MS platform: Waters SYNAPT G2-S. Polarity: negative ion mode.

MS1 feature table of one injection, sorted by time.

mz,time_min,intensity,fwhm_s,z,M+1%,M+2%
499.360,10.02,8.0e2,4,-,-,-
135.895,10.02,5.6e2,8,-,-,-
541.027,10.02,5.3e2,39,-,-,-
393.172,10.03,6.1e2,9,-,-,-
407.186,10.10,3.2e3,4,-,-,-
217.853,10.10,4.8e2,24,-,-,-
332.194,10.11,1.7e3,14,1,21,-
685.365,10.13,6.3e2,7,1,36,-
357.157,10.13,5.8e2,11,-,-,-
116.928,10.15,5.7e3,133,-,-,-
216.853,10.15,1.8e3,43,-,-,-
194.906,10.15,8.3e2,51,-,-,-
331.190,10.17,6.6e3,16,-,-,-
199.851,10.17,6.2e2,9,-,-,-
369.172,10.18,6.2e3,4,1,37,-
353.140,10.18,8.2e2,17,-,-,-
341.141,10.18,5.8e2,14,-,-,-
433.186,10.22,6.6e2,37,1,43,-
333.134,10.23,1.3e3,14,1,22,-
405.063,10.23,7.8e2,10,-,-,-
433.329,10.23,4.6e2,9,-,-,-
144.923,10.28,1.4e3,103,-,-,-
365.071,10.28,1.1e3,14,-,-,-
256.845,10.28,4.9e2,18,-,-,-
350.124,10.28,4.2e2,16,-,-,-
369.172,10.30,7.6e3,5,1,25,5
307.157,10.30,4.5e2,16,-,-,-
476.275,10.31,1.1e3,33,-,-,-
222.840,10.31,4.9e2,27,-,-,-
201.858,10.33,5.6e2,14,-,-,-
395.187,10.35,8.2e2,6,1,33,-
669.452,10.37,6.9e2,4,-,-,-
200.858,10.38,1.7e3,75,-,-,-
333.006,10.38,5.3e2,24,-,-,-
117.928,10.40,7.8e2,94,-,-,-
100.933,10.42,1.4e3,168,-,-,-
238.835,10.43,9.9e2,32,1,27,-
529.063,10.46,6.6e2,27,-,-,-
571.284,10.48,4.5e2,28,-,-,-
397.075,10.53,4.2e2,11,-,-,-
